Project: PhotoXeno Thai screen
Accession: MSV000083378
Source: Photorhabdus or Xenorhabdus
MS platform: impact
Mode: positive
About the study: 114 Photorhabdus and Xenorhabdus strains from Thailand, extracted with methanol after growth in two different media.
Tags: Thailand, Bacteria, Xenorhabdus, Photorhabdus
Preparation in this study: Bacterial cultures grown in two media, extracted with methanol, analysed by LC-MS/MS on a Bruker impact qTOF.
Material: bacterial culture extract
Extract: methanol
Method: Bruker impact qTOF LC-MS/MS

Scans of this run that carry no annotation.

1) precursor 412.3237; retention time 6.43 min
strong (>30%): 100.111 114.090 128.106 142.086 156.101 185.165 213.160 326.244 340.259 412.328

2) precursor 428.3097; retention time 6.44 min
strong (>30%): 100.111 118.068 128.106 142.086 156.101 217.137 428.315
medium (5-30%): 114.090 245.131 358.216

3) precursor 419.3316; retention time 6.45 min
strong (>30%): 100.111 156.101
medium (5-30%): 128.106 142.086 199.180 227.176 340.260 354.275 371.312 419.336

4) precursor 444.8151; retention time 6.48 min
strong (>30%): 326.243
medium (5-30%): 185.165 213.160 235.180 327.247
weak (<5%): 100.111 118.068 129.101 142.086 236.184

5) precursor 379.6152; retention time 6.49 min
strong (>30%): 100.111 376.810
medium (5-30%): 101.114 128.106 156.101 213.196 241.191 258.229 368.291 377.311

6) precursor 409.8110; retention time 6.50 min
strong (>30%): 100.111 114.090 128.106 142.086 156.101 185.165 213.160 326.244 340.259
medium (5-30%): 371.313

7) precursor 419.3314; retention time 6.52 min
strong (>30%): 100.111 156.101
medium (5-30%): 128.106 142.086 199.180 227.176 340.259 354.275 371.313 419.336

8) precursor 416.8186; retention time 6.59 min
strong (>30%): 100.111 128.106 142.086 156.101 340.259
medium (5-30%): 114.090 199.180 227.176 341.262 354.275

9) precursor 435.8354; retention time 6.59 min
strong (>30%): 100.111 118.068 128.106 156.101 372.231 435.840
medium (5-30%): 129.102 142.085 217.137 426.835

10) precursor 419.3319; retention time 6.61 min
strong (>30%): 100.111 128.106 142.086 156.101 340.259
medium (5-30%): 114.090 199.180 227.175 354.275 419.336

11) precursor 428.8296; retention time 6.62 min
strong (>30%): 100.111
medium (5-30%): 128.106 129.102 156.101 199.181 227.175 354.275 371.313 426.343 428.833

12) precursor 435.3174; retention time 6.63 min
strong (>30%): 100.111 118.068 128.106 142.086 156.101
medium (5-30%): 114.090 129.102 372.231 386.247 435.322

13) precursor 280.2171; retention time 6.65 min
strong (>30%): 129.102 220.088
medium (5-30%): 95.084 104.052 192.094 203.086 205.101 221.092 235.111 257.198

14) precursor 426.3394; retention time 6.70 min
strong (>30%): 100.111
medium (5-30%): 101.114 128.106 142.086 156.101 199.180 227.176 354.275 368.291 426.344

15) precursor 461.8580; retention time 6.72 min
strong (>30%): 100.111 114.090 142.086 213.160 326.244 340.259
medium (5-30%): 156.101 185.165 227.175 327.246

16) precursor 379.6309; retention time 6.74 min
strong (>30%): 100.111 128.106 156.101
medium (5-30%): 129.101 257.197 283.202 320.269 373.964 374.296 376.778

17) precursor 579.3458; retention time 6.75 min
strong (>30%): 102.066 124.081 133.085 146.094 155.099 177.111 221.138 326.243 342.239
medium (5-30%): 243.151

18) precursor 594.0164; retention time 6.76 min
strong (>30%): 102.066 124.079 133.085 155.098 177.112 199.125 221.139
medium (5-30%): 146.093 243.152 590.930

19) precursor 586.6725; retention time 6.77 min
strong (>30%): 102.066 133.085 159.092 177.113 340.259 426.344 450.820 568.948 582.438 584.377

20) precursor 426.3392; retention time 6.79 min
strong (>30%): 100.111 128.106 156.101 340.259
medium (5-30%): 185.165 213.159 227.175 354.275 385.328 426.343

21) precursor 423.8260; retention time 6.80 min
strong (>30%): 100.111 128.106 156.101 340.259
medium (5-30%): 142.086 199.180 213.160 227.175 354.275 385.328

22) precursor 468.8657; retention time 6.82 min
strong (>30%): 100.111 114.090 142.086 156.101 213.160 326.243 340.259
medium (5-30%): 128.106 185.165 354.275

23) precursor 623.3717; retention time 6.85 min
strong (>30%): 102.066 124.080 133.086 155.098 177.112 199.124 426.343 620.938
medium (5-30%): 221.137 621.444

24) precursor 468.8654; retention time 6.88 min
strong (>30%): 100.111 114.090 142.085 213.160 326.244 340.259
medium (5-30%): 156.102 185.165 227.175 354.275

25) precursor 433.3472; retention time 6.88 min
strong (>30%): 100.111
medium (5-30%): 101.114 128.106 156.101 241.191 354.275 368.290 433.351
weak (<5%): 213.196 227.175

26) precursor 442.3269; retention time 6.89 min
strong (>30%): 100.111 118.068 128.106 156.101 372.231
medium (5-30%): 129.102 142.086 217.137 231.152 385.329

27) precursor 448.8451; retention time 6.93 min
strong (>30%): 100.111 128.107 129.102 155.070 156.102 246.133 447.284 448.848
medium (5-30%): 104.052 326.243

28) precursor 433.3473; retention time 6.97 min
strong (>30%): 100.111
medium (5-30%): 101.114 128.106 156.101 199.180 227.175 354.275 368.291 385.328 433.351

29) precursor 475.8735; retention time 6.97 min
strong (>30%): 100.111 156.102 340.259
medium (5-30%): 128.107 142.086 185.165 213.159 326.243 341.263 354.275

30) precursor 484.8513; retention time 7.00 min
strong (>30%): 100.111 118.068 142.086 358.216 388.306
medium (5-30%): 217.137 245.132 385.292 413.182 484.858

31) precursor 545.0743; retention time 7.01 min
strong (>30%): 102.066 124.080 133.085 146.093 155.099 177.112 199.126 221.137 312.228 425.312

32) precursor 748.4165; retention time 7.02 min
strong (>30%): 133.085 166.089 177.112 221.139 413.181 512.251 530.259
medium (5-30%): 155.097 232.129 531.263

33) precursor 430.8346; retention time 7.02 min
strong (>30%): 100.111 128.106 156.101 354.275
medium (5-30%): 199.180 227.175 283.202 320.268 355.278 385.328

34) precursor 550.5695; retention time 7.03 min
strong (>30%): 312.228 313.231 425.312 435.824
medium (5-30%): 133.086 426.315 428.814 436.324 512.250 530.259

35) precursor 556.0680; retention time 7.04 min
strong (>30%): 133.085 177.112 435.823 436.324
medium (5-30%): 102.066 124.080 146.093 155.099 221.138 512.250

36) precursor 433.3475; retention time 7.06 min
strong (>30%): 100.111 128.106 156.101 354.275
medium (5-30%): 199.180 227.175 320.268 355.278 385.328 433.352

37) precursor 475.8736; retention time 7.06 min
strong (>30%): 100.111 142.086 156.102 326.244 340.259 354.275
medium (5-30%): 114.090 128.106 213.160 227.175

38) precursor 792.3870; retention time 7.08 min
strong (>30%): 159.092 413.182 414.185 431.192 512.250
medium (5-30%): 130.064 296.125 312.135 513.254 530.261

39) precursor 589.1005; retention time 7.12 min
strong (>30%): 102.067 124.080 133.086 146.094 155.099 177.112 221.139 326.244 440.358
medium (5-30%): 199.125

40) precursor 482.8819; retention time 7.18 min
strong (>30%): 100.111 156.101 340.259 354.275
medium (5-30%): 128.106 142.086 199.181 227.175 368.291 482.886

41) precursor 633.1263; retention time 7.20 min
strong (>30%): 102.065 124.080 133.085 155.099 177.112 199.125 221.137 227.175 326.244 390.239

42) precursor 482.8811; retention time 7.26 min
strong (>30%): 100.111 156.102 340.259 354.275
medium (5-30%): 128.106 142.086 199.180 227.175 341.263 482.887

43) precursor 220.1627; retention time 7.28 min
strong (>30%): 105.068 114.089 122.096 150.129 191.085 192.091
medium (5-30%): 121.077 122.059 134.956 185.164

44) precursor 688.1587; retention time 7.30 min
strong (>30%): 124.080 133.086 159.092 177.112 221.138 326.244 372.137 439.328 576.227
medium (5-30%): 390.148

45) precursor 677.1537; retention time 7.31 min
strong (>30%): 124.080 133.085 328.223 441.307
medium (5-30%): 102.067 177.112 221.138 329.226 442.311 554.392

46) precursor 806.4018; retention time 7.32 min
strong (>30%): 159.092 413.181 431.192 526.265
medium (5-30%): 130.064 296.124 312.134 414.185 527.268 544.276

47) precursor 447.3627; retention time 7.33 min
strong (>30%): 100.111 128.106 156.101
medium (5-30%): 129.108 157.105 283.202 382.306 383.817 447.367
weak (<5%): 384.320

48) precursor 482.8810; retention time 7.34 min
strong (>30%): 100.111 156.101 340.259 354.275
medium (5-30%): 114.090 128.106 142.086 199.181 227.175 482.885

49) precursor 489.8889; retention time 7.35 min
strong (>30%): 100.111 156.101 354.275
medium (5-30%): 128.106 199.181 227.175 283.201 340.259 355.278 368.290

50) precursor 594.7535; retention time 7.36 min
strong (>30%): 102.066 124.080 133.086 146.093 155.098 177.112 221.138 358.216
medium (5-30%): 168.107 199.125

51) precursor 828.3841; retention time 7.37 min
strong (>30%): 828.389
medium (5-30%): 413.182 697.350
weak (<5%): 159.092 431.191 526.267 544.276 584.268 651.346 698.354

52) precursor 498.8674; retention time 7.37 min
strong (>30%): 100.111 102.066 118.067 124.080 133.085 142.086 156.102 177.112 372.231
medium (5-30%): 498.873

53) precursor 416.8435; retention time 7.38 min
strong (>30%): 219.113 399.330 407.844 408.344 416.849
medium (5-30%): 95.084 129.102 191.118 399.832 408.843

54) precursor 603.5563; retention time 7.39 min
strong (>30%): 102.066 124.080 133.085 146.093 155.099 177.112 221.138
medium (5-30%): 144.076 166.090 199.125

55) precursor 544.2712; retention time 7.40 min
strong (>30%): 102.066 133.085 312.228
medium (5-30%): 124.080 146.093 171.149 177.112 199.144 313.231 425.312

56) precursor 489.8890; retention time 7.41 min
strong (>30%): 100.111 156.101 340.260 354.275
medium (5-30%): 128.106 199.180 227.175 355.278 368.291 489.894

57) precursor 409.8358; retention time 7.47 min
strong (>30%): 350.156 406.698 407.199
medium (5-30%): 130.064 225.124 335.140 350.657 384.685 400.834 407.698

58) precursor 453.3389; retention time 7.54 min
strong (>30%): 100.111 196.133 210.148 340.259 453.344
medium (5-30%): 114.090 185.164 199.180 227.176 341.263

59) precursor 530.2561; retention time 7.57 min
strong (>30%): 100.111 102.066 124.080 133.085 146.094
medium (5-30%): 114.091 144.077 155.098 177.112 340.258

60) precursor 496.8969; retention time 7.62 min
strong (>30%): 100.111 156.102 354.275
medium (5-30%): 128.106 199.181 227.175 283.202 355.278 368.291 496.902

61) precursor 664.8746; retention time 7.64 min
strong (>30%): 102.066 124.080 133.085 146.093 177.112 221.138
medium (5-30%): 155.098 326.245 327.246 426.315

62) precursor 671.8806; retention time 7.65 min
strong (>30%): 102.066 124.080 133.086 146.093 177.113 225.123 243.134 329.182 342.202 455.286

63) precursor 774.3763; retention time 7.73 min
strong (>30%): 102.066 130.065 133.086 159.092 263.143 270.124 312.134 395.172 413.182 512.250

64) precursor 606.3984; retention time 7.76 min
strong (>30%): 100.111 114.091 118.068 133.085 142.086 217.137 358.216 372.231 485.315
medium (5-30%): 102.067

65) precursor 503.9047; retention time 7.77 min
strong (>30%): 100.111 368.290
medium (5-30%): 128.106 156.101 213.196 241.191 283.202 369.294 383.817 503.909

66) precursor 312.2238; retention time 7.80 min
strong (>30%): 95.084 100.110 115.054 129.069 129.102 185.060 205.100 284.134
medium (5-30%): 105.033 203.085

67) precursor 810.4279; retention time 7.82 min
strong (>30%): 810.433
medium (5-30%): 102.067 124.080 133.085 146.093 159.090 177.112 683.336 697.352 808.420

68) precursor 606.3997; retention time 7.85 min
strong (>30%): 120.080 133.085 185.165 213.159 233.165 245.186 261.160 360.228 604.406
medium (5-30%): 102.066

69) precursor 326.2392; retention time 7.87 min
strong (>30%): 100.075 100.111 114.090 185.165 213.160
medium (5-30%): 95.084 105.068 109.099 129.104 196.135

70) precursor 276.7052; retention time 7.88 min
strong (>30%): 114.090 150.129 185.165 192.093 196.134 213.160 220.088
medium (5-30%): 142.086 205.103 235.112

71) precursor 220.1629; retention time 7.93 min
strong (>30%): 105.068 115.054 122.095 178.080 191.086 192.094 202.077 203.085
medium (5-30%): 189.067 193.100

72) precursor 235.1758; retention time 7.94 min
strong (>30%): 105.069 178.077 191.085 203.088 207.081 208.090
medium (5-30%): 96.958 131.048 165.071 205.061

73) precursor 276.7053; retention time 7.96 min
strong (>30%): 220.088
medium (5-30%): 114.090 150.129 185.165 192.093 197.129 203.086 205.102 213.160 235.112

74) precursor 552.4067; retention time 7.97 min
strong (>30%): 102.066 124.080 133.086 177.113 196.133 326.243
medium (5-30%): 100.111 146.093 155.098 552.412

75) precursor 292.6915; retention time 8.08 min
strong (>30%): 208.089 236.083
medium (5-30%): 191.087 198.221 203.087 207.080 219.080 221.096 251.107 279.102

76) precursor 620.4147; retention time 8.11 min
strong (>30%): 102.067 120.080 124.080 133.085 142.086 199.181 227.176 233.165 261.160 372.232

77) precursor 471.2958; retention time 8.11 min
strong (>30%): 100.110 102.066 124.080 128.107 129.103 133.085 146.093 147.111 156.102
medium (5-30%): 114.091

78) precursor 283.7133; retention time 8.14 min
strong (>30%): 192.094 220.088
medium (5-30%): 100.111 157.137 203.085 205.101 221.093 227.177 231.081 235.111

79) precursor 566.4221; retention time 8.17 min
strong (>30%): 102.066 124.080 133.085 146.093 177.111 196.134 340.259 566.426
medium (5-30%): 210.149 326.243

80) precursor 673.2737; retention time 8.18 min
strong (>30%): 100.111 102.067 124.080 133.085 146.093 177.112 312.228 326.244 425.312 439.327

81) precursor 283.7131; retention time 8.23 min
strong (>30%): 100.111 189.078 192.093 220.088 248.107
medium (5-30%): 150.129 174.055 203.085 205.101 220.111

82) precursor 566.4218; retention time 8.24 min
strong (>30%): 102.066 124.080 133.086 210.149 326.243 566.428
medium (5-30%): 146.094 155.099 177.112 213.159

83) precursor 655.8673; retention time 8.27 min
strong (>30%): 102.066 124.080 133.085 146.093 177.112
medium (5-30%): 144.076 155.099 168.107 188.103 221.138

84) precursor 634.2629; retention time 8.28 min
strong (>30%): 102.067 124.080 133.085 177.112
medium (5-30%): 117.091 144.076 146.093 156.102 159.093 166.090

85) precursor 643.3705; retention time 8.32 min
strong (>30%): 102.066 124.080 133.085 146.093 177.112 258.145 328.223 356.218 469.302
medium (5-30%): 155.099

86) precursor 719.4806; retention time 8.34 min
strong (>30%): 118.068 159.092 358.216 372.232 485.315
medium (5-30%): 133.085 210.149 217.137 245.132 359.218

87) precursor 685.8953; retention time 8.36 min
strong (>30%): 326.244 439.328
medium (5-30%): 133.085 213.160 327.247 340.259 440.331 453.343 566.427 567.430

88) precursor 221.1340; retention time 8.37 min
strong (>30%): 149.023 190.080 191.085 192.092
medium (5-30%): 119.958 134.954 134.977 142.044 146.166 189.071

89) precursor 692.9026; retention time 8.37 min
strong (>30%): 102.066 124.080 133.085 146.093 177.112 326.243 327.247 440.331
medium (5-30%): 144.076 166.090

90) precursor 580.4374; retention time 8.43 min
strong (>30%): 102.066 124.080 129.101 133.085 146.093 177.113
medium (5-30%): 100.111 144.077 243.181 340.260

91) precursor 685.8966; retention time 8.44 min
strong (>30%): 124.080 133.085 177.112 326.244 329.182 340.259 342.238 370.233 439.328 483.317

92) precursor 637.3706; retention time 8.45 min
strong (>30%): 102.066 124.080 133.085 146.093 177.112
medium (5-30%): 117.090 144.076 155.098 199.125 221.139

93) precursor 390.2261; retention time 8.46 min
strong (>30%): 114.091 150.129 196.133 213.160 220.168 276.710 326.244
medium (5-30%): 142.086 185.165 235.181

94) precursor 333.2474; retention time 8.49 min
strong (>30%): 114.090 142.086 150.129 220.168 276.710 326.244
medium (5-30%): 185.164 196.133 213.160 327.247

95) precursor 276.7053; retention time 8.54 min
strong (>30%): 220.088
medium (5-30%): 191.086 192.094 203.086 205.100 218.190 231.081 235.111
weak (<5%): 150.129 204.093

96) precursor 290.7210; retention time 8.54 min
strong (>30%): 100.111
medium (5-30%): 105.069 114.090 150.130 157.138 171.134 185.164 196.134 211.147 213.157

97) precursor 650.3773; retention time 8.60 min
strong (>30%): 102.066 124.080 133.085 146.093 177.112 370.233
medium (5-30%): 155.099 221.138 258.145 483.317

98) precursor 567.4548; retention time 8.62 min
strong (>30%): 102.067 124.080 133.086 146.093 177.112
medium (5-30%): 100.111 144.076 155.099 168.107 368.291

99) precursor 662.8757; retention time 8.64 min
strong (>30%): 102.066 124.080 133.085 146.093 177.112
medium (5-30%): 144.077 155.099 166.090 168.107 221.138

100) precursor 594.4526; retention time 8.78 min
strong (>30%): 102.066 124.080 129.102 133.085 177.112
medium (5-30%): 144.077 146.093 155.099 166.090 243.182

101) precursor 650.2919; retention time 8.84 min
strong (>30%): 102.066 124.080 133.086 146.093 177.112
medium (5-30%): 117.090 144.077 155.099 166.090 168.107

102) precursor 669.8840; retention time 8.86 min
strong (>30%): 328.223 356.218 469.302
medium (5-30%): 129.101 133.085 200.128 239.139 357.222 470.305 570.329

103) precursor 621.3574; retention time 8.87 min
strong (>30%): 102.066 124.080 133.085 146.093 177.112 356.218
medium (5-30%): 155.098 168.107 221.138 469.302

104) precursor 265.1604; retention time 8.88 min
strong (>30%): 115.053 191.085
medium (5-30%): 104.049 120.079 149.058 165.069 178.079 192.090 193.101 220.086

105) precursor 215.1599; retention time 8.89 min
strong (>30%): 138.128 191.086
medium (5-30%): 95.048 98.058 99.060 114.043 152.084 154.073 155.074 189.141

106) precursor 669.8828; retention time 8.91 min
strong (>30%): 328.223 356.218 469.302
medium (5-30%): 129.101 133.086 200.128 239.139 357.221 470.304 570.329

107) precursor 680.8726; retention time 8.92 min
strong (>30%): 102.067 124.080 133.085 177.112 328.223 356.218 370.234 469.302 483.316 680.877

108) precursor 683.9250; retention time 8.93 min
strong (>30%): 102.066 117.090 124.080 133.085 146.094 177.112 343.197 370.234 483.316
medium (5-30%): 342.239

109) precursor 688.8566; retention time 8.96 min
strong (>30%): 102.066 124.080 133.086 146.093 177.113
medium (5-30%): 117.090 144.076 239.139 253.154 370.234

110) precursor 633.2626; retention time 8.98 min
strong (>30%): 102.067 124.080 133.085 177.112
medium (5-30%): 117.090 144.076 146.093 155.098 166.090 188.103

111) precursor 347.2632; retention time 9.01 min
strong (>30%): 100.111 129.101 227.175
medium (5-30%): 101.113 114.091 142.086 210.147 290.725 326.242 340.259

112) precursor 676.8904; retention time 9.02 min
strong (>30%): 102.066 124.080 133.085 146.093 177.112 328.223 356.218 469.301
medium (5-30%): 129.101 239.139

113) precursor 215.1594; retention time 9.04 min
strong (>30%): 98.059 119.006 191.086 213.099
medium (5-30%): 113.003 115.054 115.094 154.072 165.071 192.092

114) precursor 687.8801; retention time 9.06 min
strong (>30%): 102.066 124.080 133.085 146.093 177.112
medium (5-30%): 117.090 144.076 155.099 166.090 221.138

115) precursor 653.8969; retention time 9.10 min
strong (>30%): 102.066 124.080 133.085 177.112 314.207 342.202 356.218 455.286
medium (5-30%): 143.118 146.093

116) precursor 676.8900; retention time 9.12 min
strong (>30%): 133.085 342.239 370.234 483.318
medium (5-30%): 102.067 129.102 214.144 253.154 356.218 371.236

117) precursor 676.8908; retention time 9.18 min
strong (>30%): 342.239 370.233 483.318
medium (5-30%): 143.117 200.128 239.139 253.155 371.237 484.321 577.335

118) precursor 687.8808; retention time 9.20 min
strong (>30%): 102.066 124.079 133.086 177.112 253.154 342.239 370.233 384.249 483.317 687.886
